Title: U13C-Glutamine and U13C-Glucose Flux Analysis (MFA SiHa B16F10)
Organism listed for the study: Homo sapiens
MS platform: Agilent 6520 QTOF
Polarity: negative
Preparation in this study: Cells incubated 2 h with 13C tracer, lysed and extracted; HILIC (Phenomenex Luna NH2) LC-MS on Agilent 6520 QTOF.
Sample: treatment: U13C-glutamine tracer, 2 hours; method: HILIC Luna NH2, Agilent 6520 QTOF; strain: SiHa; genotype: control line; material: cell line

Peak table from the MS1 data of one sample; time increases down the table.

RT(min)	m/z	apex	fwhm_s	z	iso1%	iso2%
17.22	310.833	2.2e3	7	-	-	-
17.24	178.894	1.8e3	19	-	-	-
17.24	428.829	1.4e3	12	1	41	-
17.25	134.895	1.2e3	15	-	-	-
17.25	157.123	1.2e3	53	-	-	-
17.27	176.982	3.2e3	196	-	-	-
17.27	310.989	2.8e3	19	1	29	28
17.27	190.898	1.1e3	24	-	-	-
17.29	197.907	1.7e3	21	-	-	-
17.30	198.908	1.3e3	11	-	-	-
17.32	178.897	1.9e3	13	-	-	-
17.32	338.896	1.4e3	10	-	-	-
17.34	263.010	1.9e3	8	-	-	-
17.35	117.929	3.0e3	22	-	-	-
17.35	249.015	1.7e3	9	-	-	-
17.35	428.834	1.4e3	11	-	-	-
17.39	362.051	2.5e3	24	-	-	-
17.39	341.039	1.9e3	17	-	-	-
17.39	304.083	1.5e3	13	-	-	-
17.39	982.995	1.4e3	13	-	-	-
17.39	325.063	1.3e3	10	-	-	-
17.40	308.836	2.4e3	26	-	-	-
17.40	338.894	1.1e3	11	-	-	-
17.44	332.855	1.9e3	22	-	-	-
17.44	146.036	1.1e3	7	-	-	-
17.44	198.957	1.0e3	17	-	-	-
17.45	236.866	2.6e3	14	-	-	-
17.45	348.844	1.4e3	39	-	-	-
17.45	308.886	1.2e3	12	-	-	-
17.47	271.096	1.6e3	7	-	-	-
17.47	196.994	1.5e3	6	-	-	-
17.47	276.862	1.4e3	9	-	-	-
17.47	461.288	1.0e3	31	-	-	-
17.49	271.883	1.5e3	32	-	-	-
17.50	270.930	3.3e3	20	-	-	-
17.50	263.010	2.1e3	9	-	-	-
17.50	310.837	1.8e3	12	-	-	-
17.50	255.233	1.5e3	65	1	24	-
17.50	354.846	1.1e3	20	-	-	-
17.50	326.846	1.0e3	24	-	-	-
17.52	311.091	1.0e3	25	-	-	-
17.54	254.958	1.8e3	56	-	-	-
17.54	211.913	1.3e3	28	-	-	-
17.54	140.938	1.0e3	38	-	-	-
17.55	193.055	1.2e3	22	-	-	-
17.55	146.032	1.1e3	33	-	-	-
17.55	286.909	1.1e3	14	-	-	-
17.59	447.274	1.3e3	91	-	-	-
17.60	254.888	2.1e3	23	-	-	-
17.60	140.939	1.3e3	30	-	-	-
17.60	328.060	1.2e3	9	1	30	-
17.60	276.865	1.1e3	5	-	-	-
17.62	214.914	2.6e3	10	-	-	-
17.62	233.046	1.4e3	23	-	-	-
17.62	177.037	1.4e3	17	-	-	-
17.64	308.841	2.9e3	12	-	-	-
17.67	368.805	1.2e3	13	-	-	-
17.70	253.023	1.9e3	18	-	-	-
17.70	337.899	1.8e3	57	-	-	-
17.70	186.974	1.7e3	37	-	-	-
17.72	254.886	2.4e3	94	-	-	-
17.72	249.022	2.1e3	11	-	-	-
17.72	177.040	1.3e3	13	-	-	-
17.72	312.982	1.3e3	16	-	-	-
17.72	208.069	1.1e3	9	-	-	-
17.74	174.059	1.9e3	105	-	-	-
17.74	328.056	1.1e3	30	-	-	-
17.75	416.269	1.7e3	166	-	-	-
17.75	432.267	1.2e3	10	-	-	-
17.75	374.849	1.0e3	11	-	-	-
17.79	286.912	1.3e3	23	-	-	-
17.80	272.093	1.1e3	21	-	-	-
17.82	235.182	1.1e3	85	-	-	-
17.84	460.043	1.1e3	21	1	25	-
17.85	276.860	1.5e3	18	-	-	-
17.85	430.822	1.0e3	14	-	-	-
17.87	308.883	1.5e3	11	-	-	-
17.87	193.903	1.3e3	111	-	-	-
17.89	275.017	2.5e3	19	-	-	-
17.89	370.860	2.0e3	35	-	-	-
17.89	312.976	1.7e3	19	-	-	-
17.90	638.964	2.3e3	21	-	-	-
17.90	177.034	1.4e3	7	-	-	-
17.90	275.107	1.3e3	47	-	-	-
17.90	256.880	1.0e3	10	-	-	-
17.92	580.029	2.7e3	17	1	35	-
17.92	307.989	1.9e3	19	-	-	-
17.92	250.867	1.3e3	49	-	-	-
17.94	250.873	1.2e3	8	-	-	-
17.94	286.909	1.1e3	15	-	-	-
17.94	692.897	1.0e3	18	-	-	-
17.95	300.004	2.1e3	17	-	-	-
17.95	249.017	1.8e3	15	-	-	-
17.95	134.934	1.8e3	56	-	-	-
17.97	654.938	2.7e3	19	1	24	25
17.97	601.008	1.9e3	15	-	-	-
17.97	348.840	1.5e3	35	-	-	-
17.97	209.054	1.4e3	17	-	-	-
17.97	676.919	1.0e3	23	-	-	-
17.99	174.057	1.7e3	9	-	-	-
17.99	276.866	1.1e3	10	-	-	-
18.00	228.976	2.9e3	20	-	-	-
18.00	370.853	1.9e3	14	-	-	-
18.02	147.030	1.8e3	18	-	-	-
18.02	299.009	1.3e3	19	-	-	-
18.02	112.013	1.2e3	14	-	-	-
18.02	85.030	1.1e3	26	-	-	-
18.04	114.020	3.3e3	16	-	-	-
18.04	129.020	3.2e3	27	-	-	-
18.04	254.962	1.6e3	11	-	-	-
18.04	209.049	1.3e3	8	-	-	-
18.04	266.927	1.3e3	10	-	-	-
18.04	213.001	1.2e3	19	-	-	-
18.04	211.078	1.1e3	50	-	-	-
18.04	620.021	1.0e3	15	-	-	-
18.05	87.010	1.5e3	13	-	-	-
18.05	132.027	9.9e2	19	-	-	-
18.07	742.068	2.5e3	22	1	31	-
18.07	254.890	2.1e3	9	-	-	-
18.07	113.019	1.8e3	17	-	-	-
18.07	312.983	1.0e3	25	-	-	-
18.07	780.026	1.0e3	25	-	-	-
18.09	330.844	1.6e3	9	-	-	-
18.09	230.909	1.6e3	50	-	-	-
18.09	332.860	1.3e3	12	-	-	-
18.09	780.020	1.2e3	18	1	33	-
18.10	94.982	3.2e3	194	-	-	-
18.10	276.857	1.5e3	6	-	-	-
18.10	208.071	1.3e3	67	-	-	-
18.12	255.231	1.2e3	13	-	-	-
18.12	293.995	1.0e3	18	-	-	-
18.14	412.822	1.0e3	11	-	-	-
18.14	238.861	1.0e3	6	-	-	-
18.15	368.802	1.6e3	17	-	-	-
18.15	755.076	1.2e3	24	1	36	-
18.15	328.060	9.9e2	34	-	-	-
18.17	222.886	1.0e3	26	-	-	-
18.19	312.846	1.5e3	10	-	-	-
18.20	133.032	1.4e3	28	-	-	-
18.22	377.033	1.8e3	19	-	-	-
18.24	195.910	2.1e3	16	-	-	-
18.24	192.067	1.6e3	10	-	-	-
18.24	255.233	1.3e3	17	-	-	-
18.24	276.860	1.2e3	8	-	-	-
18.24	354.847	1.0e3	14	-	-	-
18.25	254.960	1.8e3	12	-	-	-
18.25	177.034	1.4e3	24	-	-	-
18.25	230.911	1.4e3	7	-	-	-
18.25	461.291	1.2e3	58	-	-	-
18.25	222.885	1.2e3	19	-	-	-
18.25	430.821	1.1e3	12	-	-	-
18.27	412.816	1.2e3	8	-	-	-
18.27	260.907	1.0e3	9	-	-	-
18.30	308.882	1.7e3	16	-	-	-
18.30	184.986	1.0e3	16	-	-	-
18.34	249.019	1.9e3	26	-	-	-
18.34	250.871	1.5e3	36	-	-	-
18.34	398.861	1.1e3	9	-	-	-
18.35	337.900	1.9e3	9	-	-	-
18.35	238.864	1.3e3	32	-	-	-
18.35	447.275	1.3e3	157	-	-	-
18.35	475.304	1.0e3	37	-	-	-
18.37	194.034	1.1e3	5	-	-	-
18.39	330.899	2.2e3	13	-	-	-
18.39	330.845	1.7e3	13	-	-	-
18.39	170.893	1.1e3	72	-	-	-
18.40	176.046	2.9e3	235	-	-	-
18.40	271.881	1.8e3	57	-	-	-
18.42	348.837	2.3e3	41	-	-	-
18.42	174.059	2.1e3	126	-	-	-
18.42	285.047	1.4e3	53	-	-	-
18.42	368.849	1.3e3	11	-	-	-
18.44	195.906	1.6e3	16	-	-	-
18.44	208.071	1.3e3	117	-	-	-
18.45	219.563	1.6e3	20	-	-	-
18.47	271.098	1.6e3	82	-	-	-
18.47	265.149	1.4e3	46	-	-	-
18.49	176.896	1.9e3	8	-	-	-
18.50	211.074	1.1e3	9	-	-	-
18.50	311.093	9.9e2	11	-	-	-
18.50	272.095	9.9e2	7	-	-	-
18.52	478.089	1.4e3	19	-	-	-
18.52	459.308	1.0e3	50	-	-	-
18.55	352.859	2.3e3	7	1	26	-
18.55	430.818	1.1e3	17	-	-	-
18.57	328.057	1.1e3	19	-	-	-
18.57	235.179	1.1e3	24	-	-	-
18.57	326.842	1.0e3	28	-	-	-
18.59	330.899	2.7e3	34	-	-	-
18.59	276.861	1.3e3	15	-	-	-
18.64	196.994	1.8e3	141	-	-	-
18.64	285.097	1.6e3	64	-	-	-
18.65	350.853	1.7e3	10	-	-	-
18.65	134.971	1.6e3	34	-	-	-
18.67	156.987	2.6e3	148	-	-	-
18.67	170.892	1.1e3	10	-	-	-
18.67	265.151	1.0e3	14	-	-	-
18.69	275.105	1.3e3	18	-	-	-
18.70	330.887	2.2e3	9	-	-	-
18.70	193.051	1.3e3	6	-	-	-
18.70	432.263	1.2e3	82	-	-	-
18.70	272.088	1.1e3	19	-	-	-
18.72	440.950	3.3e3	20	-	-	-
18.72	255.234	1.2e3	61	-	-	-
18.72	354.845	1.2e3	31	-	-	-
18.74	195.910	2.2e3	11	-	-	-
18.74	332.852	1.5e3	9	-	-	-
18.74	424.976	1.2e3	21	-	-	-
18.75	190.900	2.2e3	160	-	-	-
18.75	254.959	1.7e3	43	-	-	-
18.75	291.099	1.0e3	25	-	-	-
18.75	311.096	1.0e3	21	-	-	-
18.77	308.885	1.7e3	32	-	-	-
18.77	332.865	1.6e3	9	-	-	-
18.79	397.864	1.3e3	35	-	-	-
18.79	478.907	1.1e3	12	-	-	-
18.79	208.934	1.1e3	10	-	-	-
18.80	233.041	1.5e3	9	-	-	-
18.80	328.056	1.4e3	13	-	-	-
18.82	176.925	2.0e3	20	-	-	-
18.82	134.047	1.2e3	17	-	-	-
18.82	475.304	1.1e3	17	-	-	-
18.82	440.872	1.0e3	41	-	-	-
18.84	346.056	3.2e3	23	-	-	-
18.84	501.933	1.7e3	20	-	-	-
18.84	157.123	1.4e3	24	-	-	-
18.84	414.860	1.2e3	12	-	-	-
18.84	177.039	1.2e3	11	-	-	-
18.84	541.949	9.8e2	16	-	-	-
18.85	503.999	3.0e3	19	1	23	-
18.85	249.019	1.8e3	67	-	-	-
18.85	485.964	1.7e3	20	-	-	-
18.85	193.056	1.3e3	24	-	-	-
18.85	247.044	1.1e3	30	-	-	-
18.85	312.841	1.0e3	7	-	-	-
18.87	464.980	1.9e3	23	-	-	-
18.87	230.909	1.7e3	57	-	-	-
18.87	465.977	1.5e3	20	-	-	-
18.87	311.090	1.2e3	7	-	-	-
18.89	428.027	1.6e3	18	-	-	-
18.90	354.852	1.3e3	11	-	-	-
18.92	332.859	1.5e3	7	-	-	-
18.92	276.867	1.5e3	8	-	-	-
18.92	275.107	1.2e3	25	-	-	-
18.94	176.929	2.0e3	8	-	-	-
18.94	170.893	1.1e3	81	-	-	-
18.95	134.935	1.5e3	102	-	-	-
18.97	192.070	1.2e3	16	-	-	-
18.97	312.988	1.1e3	35	-	-	-
18.99	253.021	2.2e3	152	-	-	-
19.00	368.805	2.0e3	27	-	-	-
19.00	233.043	1.4e3	10	-	-	-
19.00	368.851	1.3e3	8	-	-	-
19.00	174.892	1.1e3	7	-	-	-
19.02	285.046	1.5e3	36	-	-	-
19.02	461.292	1.1e3	18	-	-	-
19.04	321.068	2.1e3	3	-	-	-
19.05	364.803	1.1e3	97	-	-	-
19.07	134.972	1.6e3	81	-	-	-
19.07	247.045	1.3e3	21	-	-	-
19.10	271.098	1.4e3	26	-	-	-
19.10	374.854	1.3e3	40	-	-	-
19.12	312.896	1.8e3	10	-	-	-
19.12	254.014	9.9e2	8	-	-	-
19.14	326.843	1.2e3	45	-	-	-
19.15	176.896	2.2e3	17	-	-	-
19.15	172.061	1.9e3	18	-	-	-
19.15	322.068	1.5e3	20	1	33	-
19.15	208.935	1.2e3	38	-	-	-
19.15	328.056	9.9e2	24	-	-	-
19.17	433.294	2.1e3	198	-	-	-
19.17	312.841	1.2e3	17	-	-	-
19.17	211.075	1.1e3	33	-	-	-
19.17	283.262	1.1e3	19	-	-	-
19.19	380.001	2.9e3	20	-	-	-
19.19	216.053	2.3e3	18	-	-	-
19.19	412.820	1.8e3	52	-	-	-
19.19	360.019	1.7e3	16	-	-	-
19.19	417.955	1.7e3	19	-	-	-
19.19	332.860	1.5e3	11	-	-	-
19.19	311.092	1.4e3	15	-	-	-
19.19	424.036	1.3e3	18	-	-	-
19.19	192.070	1.2e3	74	-	-	-
19.19	250.870	1.2e3	11	-	-	-
19.19	272.091	1.1e3	50	-	-	-
19.22	230.907	1.2e3	14	-	-	-
19.22	146.040	1.2e3	11	-	-	-
19.24	330.898	2.7e3	20	1	25	-
19.24	866.358	1.4e3	24	2	84	-
19.24	368.851	1.3e3	24	-	-	-
19.24	325.075	1.2e3	8	-	-	-
19.24	398.860	1.1e3	43	-	-	-
19.24	196.061	1.1e3	13	-	-	-
19.25	359.021	2.1e3	20	-	-	-
19.25	325.081	1.1e3	11	-	-	-
19.29	419.089	1.1e3	15	-	-	-
19.29	254.018	1.1e3	7	-	-	-
19.30	176.895	2.1e3	22	-	-	-
19.30	433.929	2.0e3	21	-	-	-
19.30	271.881	1.8e3	59	-	-	-
19.30	311.090	1.1e3	11	-	-	-
19.32	196.906	3.0e3	23	-	-	-
19.32	150.944	2.5e3	223	-	-	-
19.32	211.914	1.8e3	177	-	-	-
19.32	403.554	1.1e3	11	-	-	-
19.34	308.076	1.7e3	98	-	-	-
19.35	195.908	2.2e3	39	-	-	-
19.35	368.802	1.4e3	16	-	-	-
19.35	408.821	9.9e2	9	-	-	-
19.37	230.862	3.0e3	13	-	-	-
19.39	250.868	1.6e3	10	-	-	-
19.39	398.865	1.3e3	24	-	-	-
19.40	288.906	1.2e3	16	-	-	-
19.42	312.987	1.2e3	31	-	-	-
19.44	330.845	2.1e3	59	-	-	-
19.44	247.043	1.1e3	11	-	-	-
19.45	285.048	2.0e3	114	-	-	-
19.45	312.888	1.7e3	8	-	-	-
19.45	176.980	1.6e3	12	-	-	-
19.45	177.034	1.3e3	10	-	-	-
19.45	238.861	1.2e3	31	-	-	-
19.45	276.864	1.2e3	9	-	-	-
19.49	257.926	2.0e3	77	-	-	-
19.49	376.944	1.8e3	20	-	-	-
19.50	348.841	2.2e3	34	-	-	-
19.50	254.890	1.7e3	18	-	-	-
19.50	312.880	1.5e3	8	-	-	-
19.50	271.095	1.3e3	37	-	-	-
19.50	353.857	1.2e3	43	-	-	-
19.50	403.555	1.0e3	5	-	-	-
19.52	475.301	1.1e3	63	-	-	-
19.52	408.808	9.8e2	6	-	-	-
19.54	272.088	1.1e3	14	-	-	-
19.55	368.804	1.8e3	37	-	-	-
19.55	311.093	1.0e3	9	-	-	-
19.55	276.870	1.0e3	11	-	-	-
19.57	348.845	1.9e3	28	-	-	-
19.57	312.985	1.1e3	9	-	-	-
19.59	254.958	1.5e3	46	-	-	-
19.60	271.881	2.2e3	47	-	-	-
19.62	705.992	1.5e3	51	-	-	-
19.64	257.924	2.1e3	12	-	-	-
19.64	260.917	1.2e3	48	-	-	-
19.65	479.973	1.8e3	21	-	-	-
19.65	285.097	1.2e3	31	-	-	-
19.67	230.908	1.2e3	28	-	-	-
19.69	249.020	1.7e3	22	-	-	-
19.69	332.859	1.7e3	8	-	-	-
19.69	449.289	1.7e3	170	-	-	-
19.70	330.848	2.1e3	18	-	-	-
19.72	271.100	1.1e3	8	-	-	-
19.75	285.045	1.3e3	12	-	-	-
19.75	314.870	1.0e3	9	-	-	-
19.77	374.854	1.7e3	58	-	-	-
19.77	372.041	1.2e3	4	-	-	-
19.79	249.869	1.1e3	5	-	-	-
19.79	193.903	1.0e3	18	-	-	-
19.85	744.082	2.1e3	20	1	33	-
19.85	452.822	1.1e3	36	-	-	-
19.85	368.853	1.1e3	19	-	-	-
19.87	408.818	1.3e3	27	-	-	-
19.89	382.543	1.4e3	20	-	-	-
19.89	311.091	1.3e3	15	-	-	-
19.89	446.775	1.0e3	28	-	-	-
19.90	430.829	2.1e3	38	-	-	-
19.90	372.861	1.4e3	10	-	-	-
19.90	252.869	1.3e3	7	-	-	-
19.90	271.099	1.2e3	15	-	-	-
19.92	175.956	1.0e3	87	-	-	-
19.94	490.794	1.5e3	70	-	-	-
19.94	449.290	1.5e3	38	-	-	-
19.94	288.908	1.5e3	7	-	-	-
19.94	461.289	1.0e3	57	-	-	-
19.95	390.518	1.8e3	17	-	-	-
19.95	325.020	1.2e3	13	-	-	-
19.97	249.017	1.4e3	9	-	-	-
19.99	176.926	2.2e3	41	-	-	-
19.99	330.846	1.9e3	37	-	-	-
19.99	308.881	1.4e3	15	-	-	-
20.00	308.837	3.3e3	80	-	-	-
20.00	288.911	1.5e3	10	-	-	-
20.00	364.890	1.5e3	29	-	-	-
20.02	353.861	1.6e3	16	-	-	-
20.04	330.899	2.9e3	47	-	-	-
20.04	193.054	1.2e3	54	-	-	-
20.05	404.227	1.0e3	15	-	-	-
20.07	348.849	1.7e3	9	-	-	-
20.07	196.995	1.2e3	32	-	-	-
20.09	557.890	2.0e3	24	-	-	-
20.09	150.942	1.6e3	16	-	-	-
20.09	518.933	1.3e3	7	-	-	-
20.10	192.949	2.3e3	9	-	-	-
20.10	176.982	1.9e3	25	-	-	-
20.10	198.956	1.1e3	21	-	-	-
20.12	541.924	2.3e3	24	-	-	-
20.12	350.857	2.1e3	85	1	32	-
20.12	423.992	1.3e3	17	-	-	-
20.12	255.232	1.1e3	13	-	-	-
20.14	503.961	3.2e3	16	-	-	-
20.14	208.934	2.5e3	23	-	-	-
